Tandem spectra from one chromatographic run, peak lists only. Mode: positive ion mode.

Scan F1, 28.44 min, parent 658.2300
223.0190 / 27
225.0158 / 15
355.0807 / 23
357.0573 / 36
371.1031 / 54
372.1284 / 41
373.1111 / 100
446.1252 / 15
447.1219 / 51
595.2192 / 30

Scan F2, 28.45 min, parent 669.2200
247.2189 / 24
291.2166 / 67
330.6869 / 34
335.2512 / 26
352.7137 / 24
418.8239 / 24
534.9697 / 88
571.5580 / 38
597.9686 / 100
651.6129 / 34

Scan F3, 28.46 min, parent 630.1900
223.0594 / 51
225.0827 / 23
357.1412 / 27
371.0959 / 62
372.1587 / 47
373.0961 / 100
445.1357 / 25
447.1800 / 59
595.1837 / 67
612.4715 / 39

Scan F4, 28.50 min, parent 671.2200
311.7793 / 40
335.2702 / 72
336.1810 / 42
357.0437 / 44
535.2616 / 53
536.2307 / 72
573.5691 / 85
653.7130 / 100
654.5366 / 64
663.1392 / 45

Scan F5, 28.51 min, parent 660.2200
224.9992 / 27
357.1192 / 33
359.0417 / 23
373.0999 / 100
374.0613 / 46
375.0671 / 62
447.1729 / 29
448.1393 / 22
449.1372 / 38
597.1699 / 46

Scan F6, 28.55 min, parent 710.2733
223.0069 / 24
371.1662 / 71
449.4872 / 23
525.4957 / 40
636.7166 / 30
647.3936 / 40
665.5472 / 77
691.7676 / 24
692.4794 / 100
693.2848 / 29

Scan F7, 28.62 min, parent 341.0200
95.0890 / 18
97.1181 / 21
109.1209 / 17
111.0455 / 19
123.0431 / 21
267.1768 / 60
281.1415 / 16
285.1949 / 100
323.2853 / 32
324.9826 / 28

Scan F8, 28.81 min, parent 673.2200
399.2706 / 27
575.3594 / 31
578.2457 / 18
597.3015 / 21
614.5974 / 19
615.5850 / 18
637.9152 / 45
638.5570 / 26
655.5354 / 100
656.5427 / 37

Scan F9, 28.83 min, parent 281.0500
105.0793 / 7
193.1750 / 6
207.1048 / 12
221.1401 / 14
223.0947 / 7
235.2115 / 13
239.0098 / 17
245.1459 / 20
263.1727 / 100
281.0506 / 6

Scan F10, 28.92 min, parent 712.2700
419.3689 / 32
571.6305 / 66
614.6205 / 24
625.5308 / 30
649.5289 / 41
653.8502 / 36
694.4711 / 100
695.6097 / 46
701.9053 / 25
703.8263 / 26

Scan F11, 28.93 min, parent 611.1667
149.0448 / 67
221.0844 / 63
281.0516 / 33
285.0096 / 87
287.0068 / 72
299.0616 / 33
355.0698 / 61
356.0710 / 42
357.0679 / 100
402.9814 / 34

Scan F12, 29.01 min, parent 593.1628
195.0357 / 21
355.1143 / 100
399.4928 / 53
533.3790 / 35
535.2910 / 24
548.5159 / 22
574.6725 / 75
575.5539 / 65
576.2817 / 25
585.0776 / 46

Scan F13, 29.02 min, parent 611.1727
149.0450 / 20
221.0842 / 30
222.0847 / 16
281.0516 / 14
285.0096 / 28
286.0094 / 21
299.0623 / 15
300.0621 / 15
355.0696 / 70
356.0705 / 100

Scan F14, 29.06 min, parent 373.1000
195.0352 / 10
197.0409 / 11
268.9958 / 19
270.9738 / 6
283.0486 / 7
283.2632 / 16
285.0093 / 20
286.0107 / 17
287.0068 / 100
357.0674 / 66

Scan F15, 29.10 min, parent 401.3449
149.1127 / 2
177.1888 / 2
203.1148 / 4
217.1043 / 3
257.1616 / 15
271.1953 / 4
365.3436 / 19
383.3234 / 100
384.0054 / 8

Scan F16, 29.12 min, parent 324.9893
111.1347 / 5
151.0964 / 7
264.2740 / 6
265.1871 / 12
267.1761 / 8
279.2585 / 12
280.1012 / 8
289.2690 / 10
307.3063 / 100
308.2070 / 12

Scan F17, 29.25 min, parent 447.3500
85.0889 / 18
99.0725 / 17
141.0994 / 64
148.9594 / 11
289.1070 / 86
307.1666 / 26
335.2650 / 20
402.3737 / 9
429.4617 / 17
431.1011 / 100

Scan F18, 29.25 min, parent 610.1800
149.0448 / 10
221.0842 / 22
239.0949 / 10
281.0515 / 12
285.0099 / 12
299.0619 / 13
355.0699 / 100
400.9846 / 8
415.0365 / 9
418.9954 / 4

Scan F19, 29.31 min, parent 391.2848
71.0676 / 15
113.0815 / 40
141.1296 / 5
148.9507 / 100
166.9461 / 17
233.0669 / 12
261.0347 / 41
279.0676 / 96
289.0920 / 9
373.3436 / 7

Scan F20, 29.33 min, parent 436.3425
98.9843 / 39
100.1122 / 100
135.8381 / 5
149.0233 / 29
167.0019 / 6
184.8303 / 5
272.0066 / 4
285.0727 / 5
337.0186 / 5
376.6858 / 6

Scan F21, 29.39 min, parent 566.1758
223.1147 / 19
281.0708 / 17
297.1074 / 16
298.9643 / 23
372.0312 / 23
461.1667 / 12
503.3436 / 22
520.4695 / 14
521.2084 / 100
548.4800 / 23

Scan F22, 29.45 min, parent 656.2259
206.9233 / 7
222.9566 / 23
297.0727 / 3
355.0459 / 36
371.0540 / 100
371.9150 / 2
388.9990 / 3
429.1399 / 4
445.1219 / 36
593.0206 / 21

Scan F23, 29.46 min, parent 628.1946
223.0341 / 6
341.2786 / 100
342.3093 / 24
355.1049 / 8
371.1189 / 24
565.2693 / 8
583.5210 / 7
593.0670 / 8
610.0078 / 8
610.8910 / 7

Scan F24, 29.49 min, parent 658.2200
222.9799 / 29
224.9827 / 18
355.0453 / 21
357.0496 / 34
371.0452 / 57
372.0908 / 36
373.0374 / 100
445.0410 / 20
447.1185 / 49
595.1276 / 41

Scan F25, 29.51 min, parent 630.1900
341.3812 / 62
342.4153 / 37
345.3598 / 48
373.1764 / 55
420.3800 / 44
573.4651 / 32
585.5730 / 28
611.6096 / 32
612.4630 / 100
613.4011 / 54

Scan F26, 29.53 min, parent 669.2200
291.3196 / 40
330.8642 / 45
484.5617 / 84
534.8044 / 100
535.4496 / 46
571.5554 / 67
597.8697 / 84
605.4973 / 41
613.3249 / 48
651.3916 / 75

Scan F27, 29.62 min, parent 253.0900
125.1499 / 4
169.0754 / 7
175.0913 / 4
193.1158 / 12
195.0100 / 70
197.1896 / 7
207.1233 / 10
210.9584 / 75
217.1350 / 21
235.1306 / 100

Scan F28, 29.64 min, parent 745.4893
184.0509 / 5
203.1755 / 4
219.1099 / 100
461.1256 / 4
560.4476 / 5
604.5969 / 6
647.5753 / 6
672.5043 / 12
727.5999 / 20
728.4473 / 55

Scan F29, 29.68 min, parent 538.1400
281.1539 / 11
282.0806 / 5
283.0377 / 11
475.3866 / 4
493.4514 / 8
504.3728 / 3
505.1331 / 38
519.5845 / 6
520.4950 / 14
521.1789 / 100

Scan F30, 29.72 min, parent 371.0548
129.0177 / 10
146.9826 / 7
194.9937 / 19
241.1803 / 12
259.1865 / 33
295.0002 / 11
311.1244 / 14
329.0185 / 100
353.0834 / 21
355.0918 / 46

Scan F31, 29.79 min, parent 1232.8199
291.2216 / 79
299.2740 / 20
317.3550 / 16
333.2957 / 14
335.1591 / 61
513.4994 / 11
819.6672 / 14
1089.8496 / 18
1215.1389 / 22
1215.9147 / 100

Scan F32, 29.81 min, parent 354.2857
103.0665 / 100
175.0677 / 70
267.0366 / 5
309.1090 / 5
336.3494 / 10
337.2064 / 35

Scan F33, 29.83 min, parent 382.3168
103.0298 / 100
175.1149 / 47
322.2033 / 6
323.2613 / 21
324.9892 / 4
337.3423 / 22
341.2121 / 9
354.2528 / 6
364.3009 / 30
365.3156 / 7

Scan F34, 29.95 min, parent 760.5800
184.0103 / 100
281.0532 / 11
282.0833 / 5
282.9895 / 8
431.1682 / 7
504.2431 / 5
505.2470 / 13
575.6307 / 29
742.6433 / 10
743.7063 / 9

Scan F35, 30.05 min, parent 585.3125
194.9506 / 100
504.4019 / 18
511.1759 / 12
522.3477 / 35
525.2193 / 20
527.3376 / 13
540.3995 / 12
566.6945 / 17
567.4233 / 39
568.4946 / 16

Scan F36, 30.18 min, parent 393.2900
113.0466 / 36
114.0869 / 25
148.9343 / 70
149.9263 / 72
150.9659 / 34
263.0390 / 22
279.0580 / 16
280.0932 / 67
281.0853 / 100
375.2674 / 23

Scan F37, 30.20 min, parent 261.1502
129.0844 / 14
173.0945 / 17
187.1542 / 24
201.2110 / 9
205.1584 / 13
215.1604 / 16
219.0395 / 18
225.1481 / 11
243.1328 / 100
244.1904 / 25

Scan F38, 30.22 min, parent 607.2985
216.9218 / 14
323.1693 / 13
413.2538 / 100
589.5861 / 3

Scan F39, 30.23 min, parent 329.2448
98.9843 / 100
116.9681 / 9
174.9922 / 4
176.9901 / 3
187.1120 / 3
195.0360 / 17
255.1199 / 5
268.2637 / 11
268.9495 / 3
329.2431 / 77

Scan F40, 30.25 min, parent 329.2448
174.9637 / 17
197.0632 / 5
250.9383 / 48
252.9810 / 100
253.9558 / 6
255.0674 / 13
268.2477 / 16
284.1321 / 13
311.1366 / 30
312.1105 / 6

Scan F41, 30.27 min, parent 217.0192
130.0170 / 11
155.1272 / 69
157.0504 / 92
158.0129 / 32
173.0777 / 96
175.2065 / 29
175.9464 / 100
189.0840 / 16
199.0819 / 62
200.2513 / 13

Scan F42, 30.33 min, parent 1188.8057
247.1760 / 13
289.2366 / 17
291.1400 / 90
299.1174 / 15
309.0785 / 10
317.2197 / 18
335.2823 / 40
555.2980 / 17
1045.6610 / 24
1171.8337 / 100

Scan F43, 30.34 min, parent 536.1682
149.0450 / 60
167.0555 / 13
221.0843 / 12
223.0635 / 9
281.0514 / 77
299.0621 / 100
341.0182 / 11
344.9766 / 28
359.0289 / 16
415.0370 / 36

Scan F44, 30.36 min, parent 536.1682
281.0239 / 23
491.2869 / 2
503.1202 / 35
517.6715 / 3
519.0910 / 100
519.8132 / 5

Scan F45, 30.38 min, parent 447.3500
85.0722 / 19
141.0465 / 72
149.0210 / 8
289.0798 / 100
307.1328 / 39
387.2923 / 12
388.3702 / 8
402.3203 / 25
429.3661 / 31
431.0612 / 80

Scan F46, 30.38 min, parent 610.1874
149.0449 / 42
221.0842 / 53
239.0947 / 22
266.9987 / 15
281.0514 / 31
285.0098 / 100
299.0619 / 41
344.9760 / 14
355.0698 / 79
400.9844 / 25

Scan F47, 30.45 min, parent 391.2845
113.0613 / 33
148.9536 / 97
167.0270 / 20
233.1053 / 2
260.9784 / 21
279.1060 / 100

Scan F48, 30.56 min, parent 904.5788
620.2393 / 16
635.6288 / 11
800.5894 / 17
817.4769 / 100
818.6461 / 27
819.7096 / 11
845.4099 / 22
860.5341 / 15
886.6761 / 89
887.6340 / 23

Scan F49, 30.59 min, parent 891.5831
219.0832 / 22
552.4375 / 17
607.2704 / 18
706.6962 / 100
770.6389 / 20
804.6587 / 22
831.5706 / 20
833.6284 / 21
861.6207 / 35
873.7273 / 51

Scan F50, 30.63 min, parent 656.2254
207.0060 / 10
222.9643 / 28
297.1318 / 7
355.0823 / 33
371.0800 / 100
445.1237 / 42
593.2178 / 40
611.3791 / 10
638.4524 / 12
639.5653 / 7

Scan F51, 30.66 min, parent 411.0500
217.0180 / 100
327.0786 / 3
329.2431 / 13
369.1227 / 2

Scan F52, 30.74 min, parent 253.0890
123.0797 / 6
168.9226 / 10
179.1910 / 7
193.1205 / 12
195.0139 / 57
197.1455 / 8
207.1822 / 12
211.0134 / 100
217.2377 / 22
235.1241 / 88

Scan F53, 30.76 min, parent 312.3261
183.0517 / 24
252.2054 / 16
253.1925 / 12
254.1302 / 10
267.1281 / 71
270.2068 / 13
276.2285 / 20
284.3090 / 20
294.1787 / 100
295.1398 / 41

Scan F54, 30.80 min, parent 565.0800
370.9977 / 100
393.3389 / 6
476.7924 / 10
477.4760 / 6
491.3573 / 7
505.4323 / 17
507.4279 / 7
528.6108 / 6
546.5686 / 21
547.3411 / 43

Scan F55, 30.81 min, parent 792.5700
121.1000 / 3
184.0732 / 100
341.3072 / 4
465.2377 / 12
509.2038 / 13
556.2154 / 3
605.5521 / 3
606.5483 / 5
607.5571 / 29
651.5293 / 5

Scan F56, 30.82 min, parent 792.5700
184.0803 / 3
605.5862 / 15
606.6331 / 19
607.6078 / 100
651.6792 / 12
774.6224 / 8
775.6083 / 2

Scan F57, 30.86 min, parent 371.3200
111.0088 / 5
128.9904 / 28
147.0008 / 25
195.0072 / 5
241.1073 / 30
259.1507 / 100
294.9769 / 2
328.9901 / 20
353.0959 / 5
355.0834 / 6

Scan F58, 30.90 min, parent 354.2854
103.0213 / 100
175.0536 / 72
267.0419 / 4
309.3133 / 4
336.3893 / 10
337.2261 / 38

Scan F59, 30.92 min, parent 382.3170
103.0269 / 100
175.0978 / 46
319.1810 / 3
322.2155 / 8
323.2476 / 14
324.2116 / 4
337.2603 / 23
346.2831 / 3
364.2439 / 29
365.2357 / 12

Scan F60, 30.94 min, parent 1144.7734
291.2606 / 93
309.1165 / 16
317.2398 / 23
335.1948 / 61
351.3355 / 13
775.5033 / 15
962.2466 / 13
1001.7513 / 40
1057.6377 / 16
1127.7620 / 100

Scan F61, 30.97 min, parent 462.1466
399.3144 / 9
402.2616 / 2
417.2029 / 6
443.4365 / 3
444.4437 / 18
445.1385 / 100

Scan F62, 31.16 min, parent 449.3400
91.0900 / 69
110.9526 / 72
175.0093 / 74
194.2086 / 71
255.0014 / 100
316.9714 / 81
336.2705 / 67
366.3717 / 66
436.0984 / 72

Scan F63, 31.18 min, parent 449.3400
141.1385 / 9
313.2379 / 10
386.2105 / 15
389.2998 / 38
391.3382 / 13
404.3338 / 46
405.6504 / 10
431.3461 / 100
432.3908 / 14
433.0653 / 18

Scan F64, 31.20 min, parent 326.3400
325.3221 / 1
325.9855 / 5
326.1736 / 1
326.2062 / 1
326.2430 / 1
326.2581 / 1
326.2778 / 1
326.2994 / 1
326.3418 / 100

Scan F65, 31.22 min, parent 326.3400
163.1626 / 4
174.9412 / 11
227.0719 / 4
239.0940 / 4
250.9146 / 100
263.0910 / 3
281.2438 / 12
284.2282 / 5
308.1524 / 37
309.2041 / 17

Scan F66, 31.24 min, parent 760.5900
183.9891 / 100
281.0915 / 14
283.0662 / 7
431.1763 / 6
505.1866 / 15
575.5758 / 37
617.5500 / 7
715.5349 / 15
742.5602 / 13
743.6185 / 19

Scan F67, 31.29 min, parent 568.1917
371.1440 / 46
445.2142 / 2
505.5048 / 5
519.1125 / 100
519.9195 / 2
523.4119 / 10
550.5269 / 6
551.2927 / 3

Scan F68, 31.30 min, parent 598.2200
357.0878 / 2
371.1466 / 11
372.1212 / 9
373.1437 / 31
505.1511 / 5
520.3673 / 12
521.1667 / 100
521.9535 / 3

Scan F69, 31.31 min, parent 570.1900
371.1089 / 16
372.1244 / 6
373.1169 / 26
465.3396 / 5
489.5056 / 5
507.4543 / 8
521.0987 / 100
525.4968 / 10
552.6506 / 20
553.4340 / 14

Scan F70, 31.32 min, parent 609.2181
355.1655 / 95
403.2296 / 28
421.3164 / 27
519.4531 / 26
546.7511 / 29
551.4781 / 54
563.5686 / 50
590.7464 / 46
591.4391 / 100
592.6150 / 31

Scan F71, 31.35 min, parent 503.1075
149.0448 / 100
167.0553 / 22
221.0840 / 20
281.0512 / 59
299.0617 / 75
326.9658 / 14
341.0179 / 14
344.9761 / 48
359.0285 / 16
415.0367 / 38

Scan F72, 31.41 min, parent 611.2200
149.0449 / 25
221.0847 / 36
222.0848 / 19
239.0948 / 16
285.0106 / 37
286.0097 / 29
299.0628 / 22
300.0620 / 17
355.0703 / 79
356.0707 / 100

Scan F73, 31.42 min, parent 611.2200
221.0208 / 5
281.1165 / 4
355.0809 / 61
356.0791 / 100
371.1977 / 5
372.1439 / 4
426.5241 / 4
578.0436 / 10
593.4717 / 11
594.3428 / 4

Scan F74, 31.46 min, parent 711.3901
425.3834 / 7
526.5231 / 9
613.5604 / 14
651.4426 / 17
653.3702 / 100
655.4908 / 9
666.4324 / 7
667.3634 / 9
693.4385 / 53
694.4886 / 12

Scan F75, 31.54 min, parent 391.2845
71.1031 / 13
113.0984 / 37
148.9450 / 100
166.9796 / 20
233.0971 / 5
260.9775 / 26
279.1675 / 94
373.3293 / 4

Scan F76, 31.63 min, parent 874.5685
575.5564 / 8
590.2831 / 8
689.6436 / 100
756.5751 / 7
770.4954 / 6
787.5743 / 12
800.5186 / 11
814.7026 / 7
856.6427 / 32
874.5807 / 12

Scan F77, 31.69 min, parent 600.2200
372.1151 / 5
373.1487 / 14
374.0860 / 11
375.0972 / 21
507.1447 / 5
522.3705 / 16
523.1467 / 100
537.3961 / 3
582.4098 / 5
583.3705 / 4

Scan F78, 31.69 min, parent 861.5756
107.0494 / 42
163.1116 / 64
184.0732 / 34
207.9981 / 87
219.1745 / 100
486.2240 / 17
498.2255 / 18
654.5529 / 16
676.5337 / 24
774.5187 / 17

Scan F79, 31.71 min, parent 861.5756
498.2646 / 15
524.2836 / 15
592.2318 / 100
648.3743 / 15
676.5952 / 42
763.6229 / 11
770.6467 / 11
774.5425 / 13
787.5098 / 29
843.5618 / 27

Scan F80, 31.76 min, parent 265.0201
123.1063 / 9
149.0953 / 10
189.1485 / 8
195.0171 / 9
205.1721 / 9
207.1097 / 12
219.2305 / 8
223.1807 / 10
229.2192 / 15
247.1839 / 100

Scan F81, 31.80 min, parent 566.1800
184.1396 / 13
371.1305 / 11
372.0965 / 17
503.4769 / 11
505.5519 / 10
520.7881 / 14
521.4657 / 33
547.6525 / 13
548.4987 / 100
549.4100 / 15

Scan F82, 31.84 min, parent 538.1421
104.1071 / 100
149.0450 / 58
184.0734 / 19
281.0514 / 45
282.0516 / 18
283.0483 / 56
299.0620 / 58
300.0622 / 25
301.0590 / 69
417.0349 / 53

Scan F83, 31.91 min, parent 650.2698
465.3376 / 54
552.4623 / 21
573.4857 / 17
587.5757 / 40
590.6220 / 19
592.5070 / 21
605.5899 / 48
615.4669 / 27
632.5146 / 100
633.5048 / 36

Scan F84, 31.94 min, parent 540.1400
283.0402 / 6
340.3728 / 8
458.5394 / 3
477.3370 / 26
479.3662 / 4
480.3273 / 6
495.3675 / 15
507.2056 / 20
521.5082 / 6
523.0807 / 100

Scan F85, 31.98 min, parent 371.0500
128.9667 / 21
146.9620 / 13
194.9472 / 23
241.0851 / 20
259.0986 / 66
294.9569 / 14
311.0898 / 10
328.9516 / 100
353.0121 / 27
355.0357 / 69

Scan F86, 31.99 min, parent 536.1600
149.0449 / 47
167.0554 / 10
221.0842 / 12
223.0634 / 11
281.0513 / 81
299.0619 / 100
341.0182 / 11
344.9764 / 16
359.0285 / 16
415.0367 / 60

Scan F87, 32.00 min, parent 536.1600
280.9742 / 21
503.0892 / 36
519.0743 / 100

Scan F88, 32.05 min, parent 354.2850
103.0517 / 100
175.0650 / 69
267.0523 / 5
309.2077 / 4
336.2836 / 9
337.1980 / 38

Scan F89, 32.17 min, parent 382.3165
103.0456 / 100
175.0520 / 64
222.1937 / 5
324.3134 / 5
337.1516 / 36
338.0472 / 4
346.4117 / 5
347.4208 / 4
364.3308 / 30
365.2887 / 10

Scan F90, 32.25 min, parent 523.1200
223.0070 / 37
225.1339 / 19
281.0467 / 34
282.0310 / 19
283.0443 / 51
299.0644 / 34
300.9905 / 19
460.4052 / 21
504.6975 / 69
505.4064 / 100

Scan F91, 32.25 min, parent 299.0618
123.1156 / 66
177.2283 / 47
199.0737 / 58
202.1609 / 52
249.0373 / 91
259.8824 / 49
281.1905 / 100
282.1369 / 44

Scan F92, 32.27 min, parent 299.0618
199.1187 / 27
225.1987 / 12
229.1817 / 11
239.2589 / 23
243.2369 / 11
257.2366 / 20
263.2613 / 13
281.1942 / 100
282.2788 / 24
283.1445 / 42

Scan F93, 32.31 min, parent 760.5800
184.0269 / 100
281.0303 / 14
282.0804 / 7
283.0618 / 8
504.2197 / 9
505.1467 / 19
575.6289 / 36
715.4485 / 47
742.5304 / 10
743.5730 / 7

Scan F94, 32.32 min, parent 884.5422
142.9479 / 3
184.0732 / 14
227.2005 / 13
291.1118 / 2
465.2336 / 8
513.2340 / 13
673.0140 / 2
690.0993 / 2
728.6277 / 2
797.5055 / 100

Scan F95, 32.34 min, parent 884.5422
227.1221 / 4
600.3620 / 3
699.6750 / 29
754.2820 / 3
797.5347 / 100
798.5835 / 8
799.4860 / 4
848.5822 / 4
866.5146 / 17
867.7925 / 5

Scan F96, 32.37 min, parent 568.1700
481.3293 / 13
487.5338 / 12
504.5632 / 13
505.3512 / 75
519.2502 / 28
522.3577 / 19
523.3242 / 100
549.7169 / 12
550.4427 / 33
551.5556 / 11

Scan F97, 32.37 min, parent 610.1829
149.0448 / 16
221.0842 / 28
239.0948 / 15
281.0511 / 16
285.0096 / 28
299.0617 / 17
355.0698 / 100
400.9849 / 12
415.0365 / 8
418.9956 / 5

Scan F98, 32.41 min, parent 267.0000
123.0562 / 11
169.0808 / 30
193.2083 / 9
207.1517 / 14
209.1358 / 11
211.0543 / 20
231.1066 / 19
239.1493 / 10
249.1447 / 100
250.1688 / 9

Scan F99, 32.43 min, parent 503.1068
149.0449 / 100
167.0553 / 20
221.0839 / 13
236.0922 / 9
239.0950 / 9
281.0513 / 63
299.0619 / 80
326.9662 / 12
344.9766 / 44
359.0285 / 12

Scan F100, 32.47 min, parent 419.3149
127.0245 / 60
149.0192 / 11
275.1116 / 100
293.1411 / 47
302.2153 / 5
360.9401 / 5
363.1447 / 8
374.2253 / 9
401.3262 / 29
402.2311 / 6

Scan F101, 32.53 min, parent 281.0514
123.0989 / 7
151.0961 / 8
155.1281 / 6
221.1146 / 76
223.1680 / 15
224.0618 / 6
235.1880 / 11
245.2123 / 19
263.2120 / 100
264.1532 / 15

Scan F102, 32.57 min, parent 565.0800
371.0265 / 100
389.3077 / 6
489.5207 / 6
504.8233 / 6
506.5899 / 6
509.4531 / 6
520.4482 / 6
546.7972 / 17
547.6122 / 22
548.4139 / 8

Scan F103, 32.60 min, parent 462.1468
381.3146 / 3
399.3083 / 6
417.3392 / 10
443.4116 / 3
444.5387 / 18
445.1799 / 100

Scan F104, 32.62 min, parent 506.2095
282.9555 / 10
283.9583 / 9
371.0431 / 21
418.1183 / 11
443.3930 / 20
461.2670 / 100
487.5618 / 12
488.3685 / 33
489.1257 / 11
490.1095 / 15

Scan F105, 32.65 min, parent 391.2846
71.0761 / 13
113.0590 / 34
148.9928 / 100
166.9895 / 22
247.1613 / 2
261.0319 / 25
279.1041 / 97
373.2660 / 3

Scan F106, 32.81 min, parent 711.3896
479.3715 / 2
587.5819 / 3
613.6699 / 7
626.5438 / 3
635.5024 / 3
637.2909 / 4
653.4160 / 100
666.6123 / 3
681.8976 / 2
693.5574 / 16

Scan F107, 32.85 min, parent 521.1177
222.9642 / 22
280.9808 / 46
297.1364 / 18
461.4043 / 16
463.1743 / 21
475.3564 / 15
476.3060 / 20
502.4159 / 51
503.3323 / 100
504.3738 / 27

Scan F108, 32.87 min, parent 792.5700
605.5992 / 14
606.5851 / 19
607.6150 / 100
651.5616 / 8
774.5963 / 4

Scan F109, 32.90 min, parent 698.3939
369.2653 / 29
513.3884 / 33
557.5216 / 32
574.5986 / 38
600.6008 / 51
617.6518 / 26
635.4415 / 55
653.4670 / 40
680.4128 / 100
681.5117 / 41

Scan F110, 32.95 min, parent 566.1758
282.0966 / 21
370.2917 / 48
381.4639 / 19
507.3771 / 29
509.0887 / 30
521.9059 / 100
522.6512 / 29
548.4950 / 47
549.3711 / 90
550.5293 / 23

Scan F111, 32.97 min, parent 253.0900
59.0794 / 51
175.0090 / 7
177.0222 / 6
192.9913 / 19
194.9721 / 62
197.0702 / 7
207.0782 / 7
210.9352 / 94
217.1904 / 17
235.1200 / 100

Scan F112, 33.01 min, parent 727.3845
586.4922 / 7
629.5787 / 50
653.4657 / 5
654.4774 / 19
667.5575 / 5
668.7203 / 9
669.3899 / 100
671.3839 / 6
682.4490 / 6
709.6018 / 18

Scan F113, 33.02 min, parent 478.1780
91.1225 / 48
99.0438 / 90
100.1120 / 100
109.0642 / 56
121.1012 / 57
123.0808 / 67
140.0568 / 42
164.9159 / 45
355.6533 / 44
430.1596 / 55

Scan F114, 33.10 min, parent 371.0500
129.0231 / 17
146.9919 / 18
195.0137 / 23
241.1144 / 19
259.1473 / 62
295.0587 / 9
311.0281 / 9
329.0349 / 100
353.0959 / 25
355.0864 / 65

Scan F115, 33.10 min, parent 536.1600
149.0449 / 48
167.0554 / 9
221.0842 / 12
223.0634 / 10
281.0513 / 75
299.0620 / 100
341.0176 / 11
344.9767 / 15
359.0288 / 16
415.0369 / 55

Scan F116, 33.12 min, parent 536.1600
281.0350 / 26
503.1053 / 36
517.7343 / 2
519.1255 / 100
519.8271 / 5

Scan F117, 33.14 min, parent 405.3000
113.0035 / 24
141.0931 / 62
148.9407 / 67
247.1121 / 100
261.1253 / 48
275.1651 / 52
289.0987 / 67
307.2143 / 21
342.2003 / 22
387.3213 / 42

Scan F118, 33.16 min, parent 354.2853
103.0257 / 100
175.0513 / 69
266.9119 / 7
309.2041 / 4
336.4168 / 11
337.2130 / 34

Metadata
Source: Mus musculus
MS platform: LTQ Orbitrap Velos
Preparation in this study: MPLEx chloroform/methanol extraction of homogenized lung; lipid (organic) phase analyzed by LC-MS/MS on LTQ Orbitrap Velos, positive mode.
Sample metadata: material: lung; time: 2 days; method: lipidomics LC-MS/MS positive mode, LTQ Orbitrap Velos
Title: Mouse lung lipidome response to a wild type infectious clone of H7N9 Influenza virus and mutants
